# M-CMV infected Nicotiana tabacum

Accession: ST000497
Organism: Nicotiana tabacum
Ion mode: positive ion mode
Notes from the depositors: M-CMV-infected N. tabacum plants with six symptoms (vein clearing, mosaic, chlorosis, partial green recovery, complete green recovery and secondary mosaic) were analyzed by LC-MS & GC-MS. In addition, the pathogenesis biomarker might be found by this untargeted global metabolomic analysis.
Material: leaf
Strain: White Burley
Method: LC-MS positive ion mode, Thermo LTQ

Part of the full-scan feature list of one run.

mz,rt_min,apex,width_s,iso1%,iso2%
368.1,2.90,1.5e4,2,-,-
331.3,2.90,1.5e4,2,-,-
230.2,2.90,1.1e4,7,-,-
166.1,2.91,4.2e4,3,-,-
380.0,2.91,2.6e4,2,-,-
149.1,2.91,2.5e4,13,-,-
148.1,2.91,1.5e4,26,-,-
157.1,2.91,1.3e4,27,-,-
398.2,2.91,1.1e4,3,-,-
506.3,2.92,3.3e4,2,28,-
276.3,2.92,1.7e4,2,-,-
270.3,2.92,1.5e4,9,-,-
226.2,2.92,1.5e4,10,-,-
277.3,2.92,1.2e4,3,-,-
325.6,2.92,1.0e4,3,-,-
440.3,2.92,2.5e4,2,-,-
240.1,2.92,1.8e4,3,-,-
423.2,2.93,2.9e4,3,-,-
265.2,2.93,1.4e4,2,-,-
445.3,2.94,4.0e4,2,25,-
215.1,2.94,2.5e4,3,-,-
430.1,2.95,2.0e4,4,-,-
809.8,2.95,1.0e4,2,-,-
404.2,2.96,2.4e4,2,-,-
212.2,2.96,1.8e4,6,-,-
758.5,2.96,1.4e4,3,44,-
216.2,2.96,2.9e4,3,-,-
359.4,2.96,2.3e4,2,-,-
251.2,2.96,1.4e4,2,-,-
536.2,2.96,1.1e4,4,-,-
461.3,2.96,1.1e4,3,-,-
399.3,2.97,3.4e4,2,33,-
488.3,2.97,4.2e4,2,-,-
317.2,2.97,2.5e4,2,-,-
274.4,2.97,1.8e4,8,-,-
627.0,2.97,1.8e4,2,51,-
283.2,2.97,1.7e4,2,-,-
586.2,2.97,1.2e4,3,-,-
591.9,2.97,1.0e4,2,-,-
521.9,2.98,4.8e4,3,53,-
275.3,2.98,4.4e4,2,-,-
629.0,2.98,2.8e4,2,28,-
786.9,2.98,1.9e4,3,-,-
306.0,2.98,1.5e4,5,-,-
654.3,2.98,1.5e4,1,-,-
790.0,2.98,1.4e4,2,53,-
616.5,2.98,1.4e4,6,32,-
591.1,2.98,1.3e4,2,-,-
330.2,2.98,1.2e4,4,-,-
408.4,2.98,1.1e4,3,-,-
572.1,2.98,1.1e4,2,-,-
635.3,2.98,1.0e4,3,56,-
566.3,2.98,1.0e4,3,-,-
277.3,2.99,3.6e4,2,-,-
105.5,2.99,3.5e4,2,-,-
522.8,2.99,2.1e4,3,-,-
597.2,2.99,1.9e4,2,35,-
504.4,2.99,1.9e4,4,-,-
238.3,2.99,1.6e4,2,-,-
250.2,2.99,1.4e4,4,-,-
574.0,2.99,1.3e4,3,-,-
343.3,2.99,1.2e4,6,-,-
290.1,2.99,1.2e4,5,-,-
580.2,2.99,1.2e4,3,52,-
473.5,2.99,1.2e4,3,-,-
274.1,2.99,1.2e4,5,-,-
329.3,2.99,1.1e4,8,-,-
592.8,2.99,1.1e4,3,-,-
786.1,2.99,1.1e4,2,-,-
634.1,2.99,1.0e4,2,-,-
315.3,2.99,3.6e4,2,-,-
595.2,2.99,2.5e4,2,51,-
325.3,2.99,2.0e4,2,-,-
509.5,2.99,1.9e4,2,41,-
352.2,2.99,1.4e4,9,-,-
253.2,2.99,1.3e4,5,-,-
538.2,2.99,1.1e4,2,-,-
576.0,2.99,1.0e4,5,-,-
734.2,2.99,1.0e4,2,-,-
231.3,3.00,5.7e4,5,-,-
346.2,3.00,4.2e4,3,-,-
389.4,3.00,2.5e4,3,29,-
725.2,3.00,1.9e4,2,-,-
303.4,3.00,1.8e4,3,-,-
351.3,3.00,1.7e4,3,-,-
320.4,3.00,1.3e4,6,-,-
310.2,3.00,1.2e4,4,-,-
100.0,3.00,1.0e4,27,-,-
783.1,3.00,1.0e4,3,-,-
386.8,3.01,5.1e4,3,32,-
263.2,3.01,1.7e4,3,-,-
160.2,3.01,1.5e4,12,-,-
809.7,3.01,1.1e4,4,-,-
409.4,3.02,5.2e4,2,27,-
188.1,3.02,4.3e4,2,-,-
166.1,3.02,4.3e4,3,-,-
464.3,3.02,2.8e4,2,49,29
207.1,3.02,2.2e4,2,-,-
469.4,3.02,2.1e4,3,27,-
262.3,3.02,2.1e4,2,-,-
193.1,3.02,1.7e4,2,-,-
404.2,3.02,1.6e4,2,-,-
225.2,3.02,1.4e4,6,-,-
286.3,3.02,1.2e4,7,-,-
211.1,3.02,1.2e4,5,-,-
435.2,3.02,1.1e4,3,-,-
220.2,3.02,2.2e4,2,-,-
255.1,3.02,1.9e4,3,-,-
313.2,3.02,1.7e4,2,-,-
312.2,3.02,1.2e4,3,-,-
403.2,3.02,1.1e4,2,-,-
318.3,3.02,1.0e4,7,-,-
414.2,3.03,3.4e4,2,-,-
559.4,3.03,2.7e4,2,30,25
415.2,3.03,2.0e4,2,-,-
213.0,3.03,1.7e4,4,-,-
384.2,3.03,1.4e4,3,30,-
314.1,3.03,1.3e4,3,-,-
243.3,3.03,1.2e4,9,-,-
327.2,3.03,1.1e4,3,-,-
291.0,3.03,1.0e4,3,-,-
519.2,3.04,6.2e4,2,24,-
443.4,3.04,4.5e4,2,29,-
142.1,3.04,3.8e4,2,-,-
308.2,3.04,1.1e4,3,-,-
536.4,3.04,1.0e4,3,-,-
273.2,3.04,1.0e4,2,-,-
195.2,3.04,4.6e4,7,-,-
454.4,3.04,1.4e4,2,-,-
307.3,3.04,1.3e4,2,-,-
605.8,3.04,1.2e4,3,-,-
209.2,3.05,4.6e4,2,-,-
496.4,3.05,3.1e4,2,-,-
237.3,3.05,2.9e4,2,-,-
190.1,3.05,2.2e4,13,-,-
497.5,3.05,2.2e4,2,38,-
405.5,3.05,2.1e4,2,-,-
191.1,3.05,1.3e4,12,-,-
442.1,3.05,1.0e4,4,-,-
252.1,3.05,1.0e4,6,-,-
487.1,3.06,1.3e4,10,-,-
495.2,3.06,1.0e4,8,-,-
736.6,3.07,2.0e4,3,-,-
183.1,3.07,1.8e4,7,-,-
277.2,3.07,1.8e4,3,-,-
668.8,3.07,1.7e4,2,46,-
302.2,3.07,1.5e4,8,-,-
440.9,3.07,1.3e4,8,-,-
256.2,3.07,4.6e4,2,-,-
138.1,3.07,3.4e4,3,-,-
736.2,3.07,1.7e4,3,-,-
258.2,3.07,1.4e4,5,-,-
162.0,3.08,5.1e4,2,-,-
375.3,3.08,3.4e4,2,-,-
145.1,3.08,2.0e4,11,-,-
259.4,3.10,2.8e4,2,-,-
400.4,3.10,2.3e4,4,-,-
260.2,3.10,1.4e4,6,-,-
540.4,3.10,1.1e4,3,-,-
518.7,3.10,1.1e4,6,-,-
401.1,3.10,4.7e4,8,32,-
85.0,3.10,2.3e4,13,-,-
482.2,3.10,1.2e4,4,-,-
568.0,3.10,1.1e4,3,-,-
223.1,3.11,1.6e4,5,-,-
437.4,3.12,2.1e4,4,47,-
596.5,3.12,1.8e4,3,36,21
432.3,3.12,1.4e4,3,-,-
266.1,3.13,5.1e4,2,-,-
186.1,3.13,2.7e4,26,-,-
346.3,3.13,4.2e4,2,-,-
418.1,3.13,3.8e4,1,19,-
347.3,3.13,3.0e4,2,-,-
281.2,3.13,1.7e4,6,-,-
348.3,3.13,1.4e4,4,-,-
92.2,3.14,1.5e4,10,-,-
345.4,3.15,1.5e4,6,-,-
536.5,3.16,3.4e4,4,-,-
257.2,3.16,2.2e4,2,-,-
271.2,3.16,1.9e4,4,-,-
267.2,3.16,1.5e4,6,-,-
477.3,3.16,1.3e4,3,-,-
388.3,3.16,1.2e4,3,-,-
260.2,3.16,6.0e4,2,-,-
340.2,3.16,2.3e4,2,-,-
519.2,3.16,1.8e4,3,-,-
98.9,3.16,1.5e4,51,-,-
390.4,3.16,1.5e4,4,-,-
440.7,3.16,1.4e4,4,-,-
361.3,3.16,1.0e4,3,-,-
432.2,3.17,3.2e4,2,39,-
245.3,3.17,1.1e4,6,-,-
335.3,3.17,1.0e4,2,-,-
371.3,3.18,3.6e4,2,24,-
324.3,3.18,1.6e4,4,-,-
176.1,3.18,1.6e4,4,-,-
366.2,3.18,1.6e4,3,-,-
436.3,3.18,1.4e4,3,-,-
144.1,3.18,1.2e4,13,-,-
354.3,3.18,1.2e4,3,-,-
250.2,3.18,1.2e4,3,-,-
353.3,3.18,1.1e4,2,-,-
116.0,3.19,4.6e4,27,-,-
193.1,3.19,4.5e4,2,-,-
405.4,3.19,3.2e4,2,-,-
90.1,3.19,2.1e4,14,-,-
86.2,3.19,1.4e4,18,-,-
315.4,3.19,1.4e4,2,-,-
126.1,3.19,1.0e4,11,-,-
554.1,3.19,2.8e4,2,32,-
272.2,3.20,4.4e4,2,16,-
318.2,3.20,1.9e4,3,-,-
323.3,3.20,1.6e4,2,-,-
432.1,3.21,2.5e4,2,-,-
396.4,3.21,1.1e4,2,-,-
509.0,3.21,1.1e4,1,-,-
710.6,3.21,1.1e4,2,51,-
945.3,3.21,2.0e4,3,21,-
255.2,3.21,2.0e4,3,-,-
999.7,3.21,1.9e4,4,-,-
262.2,3.21,1.5e4,4,-,-
290.2,3.21,1.4e4,3,-,-
517.4,3.21,1.4e4,2,-,-
631.4,3.21,1.2e4,3,52,-
687.7,3.21,1.2e4,4,-,-
552.5,3.21,1.1e4,2,-,-
277.3,3.21,1.0e4,4,-,-
449.8,3.22,4.7e4,2,-,-
348.3,3.22,4.2e4,2,22,-
630.7,3.22,2.7e4,4,40,-
418.2,3.22,2.2e4,2,-,-
945.8,3.22,1.3e4,3,-,-
248.2,3.22,1.0e4,8,-,-
139.1,3.22,5.8e4,2,-,-
704.3,3.22,4.1e4,2,53,-
171.1,3.22,2.8e4,21,-,-
449.3,3.22,2.7e4,3,-,-
517.0,3.22,1.5e4,5,-,-
276.1,3.22,1.2e4,3,-,-
434.3,3.23,3.2e4,4,-,-
855.2,3.23,2.3e4,2,-,-
540.2,3.23,1.3e4,2,-,-
298.1,3.23,1.3e4,3,-,-
700.2,3.24,1.8e4,2,-,-
685.7,3.24,1.4e4,2,-,-
331.2,3.24,1.1e4,5,-,-
397.1,3.25,2.4e4,2,18,-
524.6,3.25,1.6e4,2,-,-
296.3,3.25,3.6e4,2,-,-
295.3,3.25,3.3e4,2,-,-
297.3,3.25,1.5e4,2,-,-
491.6,3.26,1.5e4,2,-,-
405.3,3.26,1.5e4,3,-,-
365.6,3.26,1.3e4,2,-,-
452.2,3.26,1.3e4,2,-,-
231.2,3.27,2.7e4,2,-,-
492.3,3.27,2.1e4,2,37,-
497.4,3.27,1.4e4,2,-,-
439.4,3.27,1.3e4,8,-,-
518.9,3.27,1.2e4,3,-,-
156.2,3.27,1.0e4,3,-,-
520.5,3.27,4.2e4,2,34,-
487.1,3.27,1.9e4,4,-,-
516.4,3.27,1.8e4,4,-,-
488.0,3.27,1.2e4,2,-,-
523.9,3.27,1.1e4,5,-,-
366.3,3.27,1.0e4,4,-,-
540.3,3.28,3.0e4,2,44,21
481.3,3.28,2.1e4,3,49,-
545.4,3.28,1.4e4,2,39,-
240.1,3.29,5.0e4,2,-,-
226.2,3.29,2.9e4,6,-,-
194.1,3.29,2.1e4,16,-,-
241.2,3.29,2.0e4,3,-,-
503.5,3.29,1.4e4,2,-,-
464.5,3.29,1.3e4,3,-,-
419.3,3.29,1.0e4,2,-,-
268.1,3.29,5.3e4,3,27,-
273.3,3.29,2.4e4,3,-,-
462.6,3.29,2.4e4,3,-,-
437.9,3.29,2.1e4,3,-,-
463.5,3.29,1.9e4,2,-,-
404.3,3.29,1.8e4,2,-,-
262.2,3.29,1.8e4,3,-,-
91.0,3.29,1.6e4,21,-,-
329.4,3.29,1.5e4,2,-,-
908.6,3.29,1.2e4,2,-,-
388.3,3.29,1.2e4,5,-,-
356.2,3.29,1.1e4,6,-,-
461.6,3.29,1.1e4,6,-,-
324.2,3.29,1.1e4,6,-,-
341.3,3.29,1.1e4,5,-,-
524.4,3.29,1.0e4,3,-,-
644.2,3.30,5.9e4,2,27,-
649.4,3.30,3.4e4,2,30,17
332.4,3.30,1.9e4,3,-,-
310.2,3.30,1.2e4,4,-,-
293.3,3.30,1.0e4,6,-,-
348.1,3.31,1.9e4,4,-,-
290.3,3.31,1.7e4,2,-,-
122.1,3.31,1.6e4,18,-,-
530.8,3.31,1.0e4,4,-,-
225.1,3.32,6.1e4,2,-,-
247.2,3.32,2.2e4,2,-,-
256.2,3.32,1.6e4,10,-,-
362.3,3.32,1.3e4,3,-,-
113.1,3.32,1.0e4,8,-,-
361.4,3.32,1.0e4,3,-,-
374.3,3.33,3.7e4,2,30,-
854.8,3.33,1.3e4,2,-,-
119.0,3.33,1.3e4,55,-,-
222.1,3.33,1.2e4,8,-,-
436.3,3.33,1.1e4,6,-,-
431.6,3.33,1.0e4,4,-,-
195.2,3.33,4.2e4,19,-,-
338.0,3.33,2.9e4,2,21,-
303.5,3.33,2.5e4,5,-,-
406.3,3.33,1.5e4,2,-,-
663.3,3.33,1.4e4,2,32,-
294.3,3.33,1.2e4,3,-,-
346.3,3.33,1.2e4,10,-,-
555.5,3.33,1.0e4,2,-,-
837.7,3.35,5.0e4,4,-,-
307.3,3.35,3.6e4,3,25,-
710.5,3.35,1.7e4,2,49,-
364.3,3.35,1.4e4,3,-,-
282.2,3.35,1.0e4,3,-,-
255.3,3.35,2.1e4,2,-,-
429.4,3.35,2.0e4,3,-,-
853.8,3.35,1.8e4,2,-,-
223.2,3.35,1.6e4,4,-,-
430.4,3.35,1.6e4,3,-,-
315.3,3.35,1.4e4,2,-,-
686.2,3.35,1.4e4,2,-,-
726.5,3.35,1.3e4,2,60,-
92.2,3.36,2.0e4,11,-,-
427.4,3.36,1.6e4,4,-,-
316.3,3.36,1.0e4,3,-,-
215.2,3.37,2.2e4,2,-,-
520.2,3.37,1.4e4,4,43,-
564.5,3.38,3.5e4,2,-,-
379.3,3.38,2.7e4,2,31,-
838.7,3.38,2.4e4,4,-,-
334.3,3.38,1.6e4,3,-,-
685.7,3.38,1.5e4,4,-,-
374.1,3.38,1.3e4,2,-,-
260.3,3.38,1.3e4,2,-,-
473.5,3.38,5.1e4,3,25,-
869.7,3.38,2.4e4,3,57,-
268.2,3.38,2.2e4,2,-,-
344.3,3.38,2.0e4,3,-,-
262.3,3.38,1.8e4,2,-,-
228.2,3.38,1.8e4,2,-,-
365.3,3.38,1.2e4,8,-,-
437.5,3.38,1.1e4,4,-,-
263.2,3.38,1.1e4,7,-,-
343.2,3.39,2.9e4,2,-,-
426.5,3.39,1.5e4,2,-,-
257.3,3.40,2.4e4,2,-,-
252.2,3.40,2.3e4,2,-,-
435.4,3.40,2.3e4,6,-,-
454.9,3.40,2.2e4,2,-,-
411.5,3.40,1.8e4,3,-,-
431.3,3.40,1.4e4,10,-,-
458.4,3.40,1.3e4,4,-,-
238.2,3.40,1.3e4,7,-,-
272.3,3.41,4.3e4,4,-,-
908.7,3.41,3.3e4,2,43,19
187.1,3.41,2.1e4,20,-,-
357.3,3.41,2.0e4,2,-,-
443.7,3.41,1.8e4,4,-,-
381.4,3.41,1.5e4,2,-,-
455.5,3.41,1.4e4,5,-,-
463.4,3.41,1.3e4,3,-,-
231.3,3.41,1.2e4,4,-,-
251.2,3.41,1.0e4,4,-,-
674.3,3.41,1.0e4,3,-,-
466.0,3.41,1.0e4,2,-,-
246.2,3.41,1.9e4,3,-,-
538.2,3.41,1.7e4,2,49,-
519.2,3.41,1.5e4,3,-,-
449.4,3.41,1.2e4,2,-,-
162.1,3.41,1.2e4,6,-,-
543.6,3.41,1.1e4,3,-,-
245.2,3.41,1.0e4,3,-,-
552.3,3.42,1.6e4,3,-,-
459.5,3.42,1.0e4,3,-,-
718.3,3.43,1.7e4,3,47,-
700.1,3.43,1.5e4,3,-,-
722.7,3.43,1.2e4,2,25,-
294.5,3.44,1.2e4,5,-,-
303.3,3.44,2.8e4,3,-,-
325.3,3.44,1.2e4,3,-,-
688.4,3.44,1.2e4,2,-,-
389.3,3.45,3.8e4,2,-,-
173.1,3.45,3.1e4,2,-,-
183.0,3.45,2.6e4,4,-,-
258.2,3.45,1.3e4,8,-,-
288.3,3.46,2.1e4,5,-,-
241.2,3.46,1.5e4,2,-,-
